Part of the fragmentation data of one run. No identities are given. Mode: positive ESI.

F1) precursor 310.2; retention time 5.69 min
310.2|100
266.9|12
278.6|9
165.9|9
195.1|9
241.0|9
308.2|9
309.9|9
186.7|9
307.2|9
231.0|8
261.0|8
230.9|8
235.1|7
257.5|7
276.2|7
117.1|7
179.1|7
171.1|7
267.9|7
273.2|7
297.4|7
310.1|6

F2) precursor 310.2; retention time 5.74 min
310.2|100
308.2|11
259.6|7
261.6|7
251.6|7
256.6|7
283.1|7
247.6|7
133.7|7
135.0|7
271.9|7
310.3|7
220.6|7
284.9|7
95.1|6
293.3|6
223.6|6
225.2|6
227.0|6
228.1|6
233.1|6
232.0|6
253.1|6
308.2|6
308.3|6
97.1|6
182.1|6
263.1|6
281.9|6
310.5|6
183.1|5
235.1|5
247.2|5
270.9|5
301.2|5
181.9|5

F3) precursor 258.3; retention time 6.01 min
258.3|100
256.3|19
182.9|7
212.6|7
47.5|7
152.1|7
240.3|7
237.0|6
113.1|6
254.6|6
67.0|6
140.1|6
220.9|6
215.0|6
179.0|6
206.1|6
133.1|6
177.0|6
233.9|6
51.3|5
254.0|5
128.1|5
207.0|5
236.9|5
256.7|5
256.8|5
110.5|5
143.5|5
188.0|5
175.0|4

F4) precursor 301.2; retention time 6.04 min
301.1|100
171.0|11
258.3|10
271.9|7
283.2|7
111.1|7
203.1|6
273.2|6
270.0|6
192.1|6
279.1|6
212.2|5
170.0|5
111.0|5
248.6|5
275.2|5
245.9|5
257.9|5
301.3|5
245.1|5
124.1|5
145.4|5
191.0|5
165.0|4
259.3|4
299.2|4
121.4|4
163.0|4
191.9|4
243.4|4
245.2|4
257.2|4
262.9|4

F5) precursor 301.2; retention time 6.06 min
301.1|100
258.3|9
256.1|9
121.0|8
163.0|8
267.0|8
282.9|8
286.2|8
259.3|7
299.2|7
161.2|7
245.1|7
103.0|6
212.9|6
137.1|6
231.2|6
282.1|6
124.6|6
218.9|6
227.9|6
299.1|6
261.0|5
227.1|5
239.9|5
271.1|5
283.2|5

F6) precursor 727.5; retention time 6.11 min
727.5|100
227.0|7
727.6|7
608.3|5
613.8|5
285.9|5
497.0|5
598.3|5
331.2|4
617.7|4
624.9|4
615.8|4
701.8|4
407.9|4
637.4|4
653.0|4
140.1|4
440.1|4
592.8|4
699.7|4
367.1|4
419.2|4
465.9|4
159.0|4
455.0|4
496.1|4
635.0|4
661.3|4
723.5|4
548.8|4
548.9|4
616.8|4
295.2|4
623.8|4
645.8|4
685.1|4

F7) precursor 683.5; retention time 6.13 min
683.4|100
301.1|5
618.9|5
226.9|4
338.5|4
597.3|4
455.9|4
623.7|3
683.6|3
243.1|3
463.3|3
611.8|3
638.8|3
159.0|3
673.4|3
590.3|3
618.8|3
243.9|3
346.1|3
414.8|3
434.9|3
486.9|3
372.8|3
309.0|3
361.0|3
574.3|3
595.2|3
621.2|3
449.2|3
303.1|2
562.8|2
587.9|2
600.9|2
599.8|2

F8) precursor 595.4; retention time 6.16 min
595.4|100
203.1|9
315.2|8
354.9|7
481.8|7
170.1|7
375.2|7
539.8|6
71.5|6
527.2|6
398.0|6
127.0|6
191.1|6
309.1|6
493.9|6
188.1|5
227.1|5
509.3|5
533.8|5
271.2|5
537.1|5
351.9|5
460.9|5
542.1|5

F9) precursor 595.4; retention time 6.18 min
595.4|100
509.3|9
216.0|6
343.2|6
516.1|5
243.1|5
392.9|5
530.9|5
299.2|5
347.2|5
296.9|5
155.1|4
246.0|4
595.6|4
490.8|4
423.2|4

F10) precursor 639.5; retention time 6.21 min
639.4|100
226.9|5
508.9|5
384.9|5
464.3|5
178.0|4
288.9|4
139.1|4
188.1|4
375.2|4
637.1|4
183.9|4
207.1|4
215.1|4
636.2|4
199.1|3
227.1|3
540.8|3
637.4|3
639.3|3
278.0|3
503.8|3
159.0|3
243.1|3
317.9|3
484.1|3
178.1|3
266.0|3
277.1|3
415.9|3
501.1|3
549.3|3
430.1|3
576.8|3

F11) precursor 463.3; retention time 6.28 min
463.3|100
199.1|11
428.7|9
220.1|8
420.0|8
330.9|8
391.2|8
463.6|8
371.4|7
463.4|7
353.0|7
186.1|7
220.9|7
323.9|7
342.9|7
142.2|7
188.1|7
248.2|7
363.2|7
384.2|7
132.0|6
183.1|6
326.9|6
349.3|6
190.0|6
211.1|6
251.1|6
287.0|6
379.2|6
419.2|6
366.2|6
318.9|6
377.2|4

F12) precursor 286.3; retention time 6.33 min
286.3|100
284.3|13
194.6|7
239.9|6
201.1|6
284.3|6
286.1|6
207.1|6
249.6|5
115.1|5
221.0|5
72.1|5
211.6|5
87.0|5
55.7|4
125.1|4
258.9|4
209.0|4
229.2|4
194.2|4
268.3|4
229.5|4
220.9|3

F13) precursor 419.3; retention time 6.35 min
419.3|100
419.2|28
171.1|3
263.6|3
325.9|3
416.3|3
237.0|2
214.9|2
419.1|2
417.2|2
293.1|2
336.1|2
233.0|2
368.5|2
209.2|2
357.8|2
210.4|2
258.9|2
419.4|2
149.0|2
319.2|2
327.0|2
355.1|2
302.9|2
234.6|2
307.2|2
396.7|2
419.0|2
419.1|2
188.9|2
285.9|2
309.2|2
314.6|2
320.1|2
351.0|2
359.3|2

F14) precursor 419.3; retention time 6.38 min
419.3|100
419.2|17
288.9|3
195.6|3
419.4|3
199.1|3
222.9|3
417.2|3
178.7|3
245.5|2
282.1|2
219.9|2
222.8|2
417.1|2
360.1|2
375.9|2
229.6|2
378.8|2
157.1|2
370.8|2
277.1|2
400.1|2
292.1|2
351.9|2
216.0|2
259.0|2
390.2|2
180.7|2
268.0|2
341.6|2
358.9|2
234.9|2
341.0|2
379.1|2
417.3|2
101.3|2

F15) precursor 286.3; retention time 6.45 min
286.3|100
220.9|17
268.3|8
72.1|6
158.1|6
225.1|6
49.6|6
283.5|5
76.3|5
139.1|5
109.1|5
178.2|5
247.1|5
269.3|5
129.5|5
153.0|5
267.8|5
102.8|4
107.1|4
161.1|4
183.6|4
286.1|4
286.2|4
47.4|4
63.2|4
79.4|4
130.9|4
284.1|4
284.3|4
260.9|4
266.6|4
168.0|4
174.0|4
202.9|4
265.2|4
127.2|4

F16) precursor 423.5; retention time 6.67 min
423.4|100
140.1|21
385.2|16
420.3|15
243.1|14
346.9|12
423.7|11
393.0|10
385.2|9
377.2|9
399.0|9
380.8|9
421.2|9
111.4|9
315.2|9
423.2|9
134.1|8
305.9|8
345.3|8
356.9|8
385.9|8
333.9|8
421.3|8
84.9|8
252.9|8
300.2|8
77.7|8
225.0|8
267.2|8
282.9|8
313.2|8
325.9|8
419.3|8
323.1|7
363.2|7
423.2|7

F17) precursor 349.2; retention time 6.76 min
349.2|100
135.1|5
158.1|5
270.3|5
152.1|5
347.3|5
277.6|5
287.2|5
291.1|5
316.0|4
338.0|4
347.2|4
114.7|4
276.0|4
280.3|4
157.7|4
289.1|4
194.2|4
329.7|4
262.9|3
220.9|3
330.3|3
349.3|3
243.1|3
279.2|3
315.7|3
175.4|3
347.3|3
278.9|3
318.2|3
347.2|3

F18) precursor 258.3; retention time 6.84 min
258.3|100
256.3|25
251.0|10
110.1|9
125.9|9
133.1|9
240.3|8
50.4|8
100.0|8
148.5|8
67.4|8
146.9|8
170.0|8
189.2|8
258.3|8
124.0|7
139.1|7
225.9|7
175.1|7
207.2|7
218.9|7
193.0|7
218.0|7
215.6|6
224.2|5

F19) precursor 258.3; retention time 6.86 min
258.3|100
256.3|9
189.2|6
198.1|5
240.6|5
160.1|5
163.1|5
177.1|5
193.1|5
200.1|5
244.0|5
149.1|5
256.3|5
97.0|5
103.1|5
113.1|5
180.0|5
62.0|4
89.1|4
98.1|4
133.0|4
224.6|4
255.7|4
160.8|4
210.1|4

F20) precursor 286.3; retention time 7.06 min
286.3|100
284.3|13
268.3|5
183.6|4
230.0|3
286.4|3
153.9|2
284.3|2
91.1|2
203.2|2
189.3|2
131.0|2
220.9|2
252.1|2
286.2|2
112.5|2
271.7|2
269.3|2
215.1|2
103.1|2
134.0|2
227.2|2
62.0|2
282.6|2
172.1|2
207.1|2
197.0|2
232.4|2
286.7|2
186.1|2
223.6|2
247.9|2
243.2|1
270.1|1
286.7|1
211.2|1

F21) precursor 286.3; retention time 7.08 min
286.3|100
284.3|11
284.3|6
268.3|2
135.0|2
263.9|1
238.2|1
247.9|1
253.2|1
281.6|1
164.1|1
253.5|1
224.1|1
77.6|1
109.7|1
154.9|1
286.5|1
211.1|1
284.5|1
214.9|1
262.0|1
279.0|1
68.7|1
265.7|1
144.1|1
228.9|1
103.9|1
117.1|1
220.9|1
248.2|1
268.3|1

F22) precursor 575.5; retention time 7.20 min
575.4|100
249.2|18
163.1|14
235.1|12
575.2|12
243.0|12
226.9|11
159.0|10
249.2|10
263.1|10
333.3|10
295.2|10
396.8|10
427.2|10
380.9|10
174.0|9
237.1|9
288.9|9
507.1|9
528.8|9
425.2|9
536.9|9
302.1|9
527.9|9
487.7|9
207.1|8
270.0|8
464.8|8
511.3|8
441.9|8
129.0|8
301.1|8
439.9|8
511.2|8
161.0|8
454.2|8

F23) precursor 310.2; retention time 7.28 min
228.1|100
310.2|22
229.1|9
239.1|9
273.2|8
235.1|8
282.9|8
199.1|7
230.1|7
308.2|7
48.5|6
310.1|6
310.3|6
161.1|6
286.9|6
180.2|6
127.9|6
149.6|6
187.9|6
215.1|6
215.0|5
236.9|5
67.9|5
293.2|5

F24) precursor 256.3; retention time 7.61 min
256.3|100
229.9|6
123.1|6
100.1|5
175.9|5
198.0|5
204.1|5
138.0|5
191.1|5
106.1|4
174.2|4
108.6|4
127.2|4
235.3|4
98.9|4
256.3|3

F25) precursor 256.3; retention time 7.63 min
256.3|100
147.1|4
249.5|4
119.8|3
203.1|3
256.1|3
109.6|3
213.9|3
167.9|3
179.1|3
200.2|3
83.2|3
95.7|3
163.1|3
194.1|3
212.4|3
169.0|3
174.2|3
189.7|3
198.6|3
135.1|3
164.1|3
189.0|3
205.0|3
254.2|3
202.9|3
238.2|3
84.9|3
134.1|3
165.5|3
219.3|3
137.8|3
221.2|3
83.6|2
124.1|2
209.2|2

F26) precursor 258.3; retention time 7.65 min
258.3|100
256.3|64
191.2|9
199.6|8
197.6|8
215.9|8
157.1|8
180.0|8
239.7|8
103.1|7
190.6|7
229.0|7
234.9|7
192.9|7
135.0|6
232.9|6
159.0|6
256.5|6
258.2|6
121.6|6
63.3|6
83.7|6
193.1|6
92.7|5
126.0|5
142.0|5
258.2|5
256.1|5

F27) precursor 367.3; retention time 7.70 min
367.2|100
338.1|10
156.1|8
365.3|8
327.2|7
310.1|6
345.2|5
348.1|5
321.2|5
161.7|5
293.2|5
324.1|5
127.0|4
331.9|4
216.8|4
344.7|4
242.1|4
301.2|4
241.1|4
330.8|4
172.1|4
291.1|4
212.3|4
59.7|4
325.2|4
365.1|4
72.4|4
327.1|4
235.0|3
365.1|3
301.2|3
343.2|3
365.2|3
294.1|3
212.4|3
339.1|3

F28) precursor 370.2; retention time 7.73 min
370.1|100
338.1|23
368.2|12
310.1|10
339.1|7
367.2|5
311.1|5
313.2|4
214.9|4
176.2|3
307.8|3
279.1|3
301.9|3
153.5|3
312.1|3
336.4|3
333.7|3
110.7|3
178.1|3
316.5|3
285.0|3
326.1|3
370.3|3
154.1|3
268.3|3
280.6|3
299.2|3
303.3|3
160.6|3
305.7|3
340.1|3
234.1|3
294.1|3
327.2|3
333.2|3
250.2|2

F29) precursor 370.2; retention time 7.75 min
370.1|100
310.1|23
338.1|11
339.1|9
368.2|7
330.6|7
83.6|7
257.1|6
172.1|6
305.2|6
328.8|6
204.9|5
311.1|5
356.1|5
193.1|5
338.2|5
368.2|5
173.1|5
233.6|5
367.3|5
281.1|5
179.8|4
292.5|4
328.0|4
182.1|4
291.1|4
327.2|4
329.0|4
365.6|4
369.9|4
238.9|4
312.8|4
355.1|4

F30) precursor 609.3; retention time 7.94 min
609.3|100
559.2|20
531.2|16
550.2|12
513.2|10
362.0|9
565.9|9
227.0|8
578.2|8
580.2|8
252.2|8
565.8|8
221.1|7
445.3|7
455.2|7
504.2|7
583.8|7
483.4|7
325.2|7
505.3|7
478.2|7
533.3|7
591.2|7
609.4|7
333.3|7
477.3|7
186.9|7
289.9|7
415.9|7
421.2|7
532.2|7
606.4|7
201.0|6
307.7|6
409.2|6
475.3|6

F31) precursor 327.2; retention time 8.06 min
327.2|100
286.3|17
325.3|11
321.4|11
325.2|10
312.3|9
236.6|8
231.1|8
295.0|7
49.1|7
160.2|7
198.9|7
225.1|6
287.3|6
258.1|6
295.2|6
325.1|6
285.3|6
50.4|6
128.3|6
268.3|6
68.9|6
250.2|6
307.9|6
105.1|5
324.3|5

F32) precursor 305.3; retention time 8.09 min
259.2|100
305.2|54
305.2|36
287.2|32
135.1|31
260.2|22
203.2|18
177.2|14
125.1|13
288.2|12
178.2|10
76.9|10
181.1|9
264.7|9
143.9|8
257.2|8
261.3|8
112.9|8
208.1|8
52.5|8
109.1|8
289.9|8
189.2|8
203.1|8
209.1|8
145.1|7
167.1|7
137.1|7
151.1|7
216.2|7
123.1|7
125.0|7
128.3|7
246.1|7
136.1|7
249.3|7

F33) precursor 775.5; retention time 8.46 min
399.2|100
400.2|27
401.2|11
402.2|6
403.2|3
227.0|3
156.1|2
362.9|2
369.4|2
414.9|2

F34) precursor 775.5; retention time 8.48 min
399.2|100
400.2|27
401.2|11
227.0|5
402.2|4
775.4|3
721.0|3
288.9|2
330.7|2
680.7|2
343.1|2
397.9|2
395.2|2
417.1|2
702.9|2
711.1|2
775.4|2

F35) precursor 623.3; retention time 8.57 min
623.3|100
549.2|19
532.2|17
550.3|16
560.2|15
503.3|12
591.3|11
592.3|11
531.2|10
486.2|9
551.3|9
521.2|9
621.4|9
490.2|8
415.0|8
472.3|8
621.3|8
563.2|8
477.2|8
350.2|7
354.1|7
500.2|7
452.8|7
485.2|7
497.2|7
559.3|7
623.4|7
311.7|7
421.9|7
553.8|7
283.3|7
359.0|7
409.3|7
493.2|7
581.5|7
603.2|7

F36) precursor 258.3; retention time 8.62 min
258.3|100
147.0|10
232.8|10
99.0|9
102.1|8
161.1|8
174.1|8
239.2|8
109.1|8
160.4|7
212.9|7
121.1|7
256.3|7
220.0|7
235.9|6
192.9|6
207.6|6
149.1|6
190.2|6
229.1|6
256.3|5

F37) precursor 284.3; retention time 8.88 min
284.3|100
218.4|3
146.0|3
247.2|3
237.3|3
199.2|3
242.2|3
220.2|3
159.6|2
282.2|2
186.3|2
237.1|2
268.3|2
113.1|2
142.0|2
46.9|2
165.5|2
225.1|2
244.0|2
265.2|2
266.2|2
226.2|2
206.0|2
141.8|2
149.1|2
172.1|2
265.2|2
226.6|2
189.6|2
172.2|2
193.2|2

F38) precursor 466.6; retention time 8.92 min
466.5|100
466.8|11
345.7|8
394.0|7
466.4|7
466.5|6
401.2|6
464.3|6
463.8|6
431.3|6
327.9|5
378.8|5
347.1|5
345.3|5
462.2|5
398.8|5
156.5|5
121.1|5
161.1|5
243.3|5
264.9|5
361.3|5
401.8|5
262.9|5
170.2|4
300.1|4
421.8|4
424.1|4
440.3|4
185.3|4
242.3|4
366.5|4
369.2|4
466.3|4
182.1|4
243.9|4

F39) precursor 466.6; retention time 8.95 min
466.5|100
466.3|13
430.3|7
438.2|7
463.4|7
385.2|7
88.8|7
447.2|7
353.3|7
423.3|6
218.5|6
226.9|6
242.3|6
262.9|6
301.2|6
353.8|6
462.2|6
463.8|6
464.2|6
464.2|6
409.1|6
341.9|5

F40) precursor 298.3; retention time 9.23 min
256.3|100
298.3|25
257.3|16
209.6|8
234.4|7
254.9|7
265.2|7
238.3|7
174.9|7
210.2|6
258.2|6
282.7|6
99.1|6
146.8|5
201.1|5
253.9|5
206.0|5
247.3|5
252.9|5
296.3|5

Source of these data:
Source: Cyanobacteria
Instrument: maXis
Preparation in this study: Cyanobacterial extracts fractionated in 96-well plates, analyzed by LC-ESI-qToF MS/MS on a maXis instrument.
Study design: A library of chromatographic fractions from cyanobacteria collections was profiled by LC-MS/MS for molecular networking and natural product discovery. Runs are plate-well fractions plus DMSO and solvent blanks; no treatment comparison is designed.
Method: LC-ESI-qToF MS/MS, maXis
Dataset: Cyanobacteria
